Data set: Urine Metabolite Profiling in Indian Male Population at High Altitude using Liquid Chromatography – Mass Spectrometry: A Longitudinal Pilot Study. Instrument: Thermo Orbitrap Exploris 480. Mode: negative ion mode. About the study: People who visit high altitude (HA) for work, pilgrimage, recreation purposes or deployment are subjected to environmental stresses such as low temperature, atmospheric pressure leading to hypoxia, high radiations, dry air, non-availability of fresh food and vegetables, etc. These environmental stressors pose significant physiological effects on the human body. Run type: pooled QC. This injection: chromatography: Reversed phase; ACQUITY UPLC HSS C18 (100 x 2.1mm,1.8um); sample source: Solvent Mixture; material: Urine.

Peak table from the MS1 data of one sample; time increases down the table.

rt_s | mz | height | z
599 | 115.9205 | 3.1e6 | -
599 | 116.9283 | 2.9e6 | -
599 | 372.1415 | 2.9e6 | 1
599 | 174.8389 | 1.9e6 | -
600 | 404.0550 | 8.7e6 | 1
600 | 193.8150 | 7.3e6 | -
600 | 100.9334 | 6.2e6 | -
600 | 112.9856 | 4.0e6 | -
600 | 414.0838 | 2.6e6 | 1
605 | 153.8681 | 1.0e7 | -
605 | 416.0730 | 7.7e6 | 1
605 | 155.8651 | 6.9e6 | -
605 | 374.1307 | 3.5e6 | 1
605 | 355.1569 | 2.3e6 | 1
605 | 420.0670 | 2.3e6 | 1
606 | 112.9854 | 5.2e6 | -
608 | 153.8681 | 9.1e6 | -
608 | 362.1127 | 2.1e6 | -
609 | 404.0549 | 8.4e6 | -
609 | 406.0519 | 7.6e6 | 1
610 | 372.1415 | 2.8e6 | -
610 | 414.0838 | 1.9e6 | 1
613 | 168.9887 | 1.3e7 | 1
613 | 119.0347 | 5.1e6 | -
613 | 212.9784 | 5.0e6 | 1
613 | 172.8419 | 1.9e6 | -
614 | 100.9334 | 6.5e6 | -
615 | 134.8944 | 7.3e6 | -
615 | 115.9205 | 3.8e6 | -
617 | 158.8461 | 1.9e6 | -
619 | 164.8355 | 7.8e6 | -
619 | 187.0064 | 7.3e6 | 1
619 | 136.8913 | 6.8e6 | -
619 | 393.2762 | 6.5e6 | -
619 | 457.2245 | 5.3e6 | 1
619 | 522.1343 | 4.7e6 | 1
619 | 132.8675 | 4.7e6 | -
619 | 204.9804 | 4.5e6 | -
619 | 482.1641 | 3.3e6 | 1
619 | 200.8046 | 3.3e6 | -
619 | 169.8329 | 3.0e6 | -
619 | 135.8944 | 2.6e6 | -
619 | 172.9907 | 2.3e6 | -
619 | 203.0012 | 2.3e6 | -
619 | 212.0014 | 2.1e6 | -
619 | 188.9855 | 1.9e6 | -
620 | 363.2770 | 2.0e6 | -
620 | 136.8915 | 3.8e6 | -
620 | 197.8015 | 1.7e6 | -
622 | 100.9334 | 7.7e6 | -
623 | 128.0350 | 2.3e6 | -
626 | 134.8943 | 7.3e6 | -
626 | 100.9334 | 7.3e6 | -
626 | 112.9854 | 4.4e6 | -
626 | 119.0347 | 4.3e6 | -
627 | 153.8681 | 7.9e6 | -
629 | 155.8651 | 5.3e6 | -
630 | 444.1042 | 8.2e6 | 1
630 | 402.1619 | 3.1e6 | 1
630 | 448.0982 | 2.7e6 | 1
632 | 199.8065 | 1.6e6 | -
634 | 134.8943 | 9.3e6 | -
634 | 193.8149 | 8.6e6 | -
634 | 198.8076 | 4.8e6 | 1
634 | 196.9954 | 4.6e6 | -
634 | 196.8107 | 3.5e6 | 1
634 | 197.8025 | 1.9e6 | -
634 | 197.8012 | 1.7e6 | -
634 | 174.8389 | 1.7e6 | -
635 | 212.9784 | 4.8e6 | -
635 | 267.1427 | 2.8e6 | -
635 | 158.8461 | 1.6e6 | -
636 | 153.8681 | 8.2e6 | -
637 | 112.9854 | 4.9e6 | 1
638 | 119.0347 | 3.4e6 | -
639 | 323.1054 | 3.2e6 | 1
643 | 132.8675 | 2.3e6 | -
644 | 100.9334 | 6.0e6 | -
644 | 128.0350 | 2.1e6 | -
645 | 212.9784 | 4.4e6 | -
645 | 193.8149 | 3.6e6 | -
645 | 119.0347 | 3.5e6 | -
645 | 115.9205 | 3.2e6 | -
646 | 132.8675 | 3.0e6 | -
648 | 119.0347 | 3.3e6 | -
649 | 333.1342 | 2.4e6 | -
650 | 153.8682 | 2.7e6 | -
652 | 178.0503 | 1.4e7 | -
652 | 119.0347 | 3.5e6 | -
653 | 100.9335 | 5.7e6 | -
653 | 132.8675 | 2.5e6 | -
654 | 212.9784 | 4.5e6 | -
658 | 112.9854 | 5.9e6 | -
660 | 132.8675 | 2.6e6 | -
661 | 178.0503 | 1.3e7 | -
661 | 134.8943 | 2.7e6 | -
666 | 162.8385 | 6.0e6 | -
667 | 212.9784 | 4.3e6 | -
667 | 201.8013 | 4.0e6 | -
668 | 132.8675 | 2.7e6 | -
676 | 132.8675 | 2.7e6 | -
680 | 119.0347 | 2.8e6 | -
681 | 132.8675 | 2.7e6 | -
684 | 100.9335 | 2.9e6 | -
684 | 119.0347 | 2.7e6 | -
685 | 128.0352 | 1.8e6 | -
687 | 162.8385 | 3.0e6 | -
689 | 123.9018 | 1.7e6 | -
692 | 132.8675 | 3.2e6 | -
693 | 160.8414 | 3.2e6 | -
696 | 123.9018 | 1.9e6 | -
696 | 124.9547 | 1.9e6 | -
698 | 162.8385 | 2.9e6 | -
698 | 132.8675 | 2.8e6 | -
698 | 128.0350 | 2.0e6 | -
701 | 124.9547 | 1.7e6 | -
702 | 178.0503 | 1.1e7 | -
703 | 208.0720 | 1.7e6 | 1
705 | 132.8675 | 2.8e6 | -
708 | 112.9854 | 5.1e6 | -
710 | 123.9018 | 2.4e6 | -
713 | 124.9547 | 1.8e6 | -
714 | 160.8415 | 3.1e6 | -
716 | 212.9784 | 3.5e6 | -
719 | 132.8675 | 3.0e6 | -
720 | 162.8385 | 3.1e6 | -
721 | 124.9547 | 2.2e6 | -
723 | 160.8414 | 3.5e6 | -
723 | 132.8675 | 3.4e6 | -
723 | 119.0347 | 2.0e6 | -
724 | 178.0503 | 1.1e7 | -
724 | 162.8385 | 3.6e6 | -
724 | 212.9784 | 3.4e6 | -
728 | 162.8385 | 3.5e6 | -
728 | 160.8414 | 3.5e6 | -
736 | 119.0347 | 1.8e6 | -
737 | 178.0503 | 1.1e7 | -
737 | 162.8385 | 4.1e6 | -
737 | 132.8675 | 3.2e6 | -
737 | 212.9784 | 2.9e6 | -
738 | 160.8415 | 4.0e6 | -
738 | 119.0347 | 1.7e6 | -
742 | 114.9361 | 1.9e6 | 1
742 | 128.0350 | 1.7e6 | -
743 | 119.0347 | 1.8e6 | -
746 | 197.8072 | 4.6e6 | -
748 | 160.8415 | 5.2e6 | -
750 | 132.8675 | 2.9e6 | -
752 | 114.9361 | 1.9e6 | -
754 | 124.9547 | 1.8e6 | -
755 | 160.8414 | 5.9e6 | -
755 | 162.8385 | 5.8e6 | -
755 | 199.8042 | 1.8e6 | -
755 | 119.0347 | 1.6e6 | -
758 | 160.8414 | 6.7e6 | -
758 | 132.8675 | 3.4e6 | -
758 | 146.9382 | 1.6e6 | -
759 | 164.8355 | 2.5e6 | -
762 | 124.9547 | 1.8e6 | -
762 | 190.9277 | 1.6e6 | -
763 | 162.8385 | 7.6e6 | -
763 | 114.9360 | 1.9e6 | -
764 | 112.9854 | 3.9e6 | -
766 | 190.9277 | 1.6e6 | -
767 | 126.8807 | 2.2e6 | -
767 | 134.8646 | 1.6e6 | -
769 | 124.9547 | 1.9e6 | -
770 | 114.9361 | 1.9e6 | -
771 | 160.8415 | 8.0e6 | -
771 | 162.8385 | 7.9e6 | -
773 | 190.9278 | 1.7e6 | 1
777 | 146.9382 | 1.7e6 | -
778 | 170.8702 | 1.7e6 | -
779 | 162.8385 | 9.0e6 | -
779 | 126.8807 | 2.3e6 | 1
780 | 160.8415 | 9.2e6 | -
780 | 164.8355 | 3.0e6 | -
780 | 197.8072 | 3.0e6 | -
783 | 114.9361 | 1.7e6 | -
784 | 160.8415 | 8.3e6 | -
786 | 190.9278 | 1.7e6 | -
789 | 162.8385 | 8.8e6 | -
789 | 195.8101 | 2.3e6 | -
792 | 126.8807 | 2.2e6 | -
792 | 170.8702 | 1.7e6 | -
793 | 160.8415 | 8.9e6 | -
793 | 164.8355 | 2.8e6 | -
793 | 114.9361 | 1.6e6 | -
797 | 114.9361 | 1.8e6 | -
797 | 124.9547 | 1.8e6 | -
799 | 162.8385 | 8.5e6 | -
799 | 126.8807 | 2.2e6 | -
800 | 146.9382 | 1.7e6 | -
801 | 112.9854 | 5.6e6 | -
802 | 223.7974 | 1.2e7 | -
802 | 221.7997 | 7.3e6 | -
802 | 132.8675 | 7.2e6 | -
802 | 225.7950 | 5.9e6 | -
802 | 123.9018 | 4.0e6 | -
802 | 325.1831 | 3.7e6 | 1
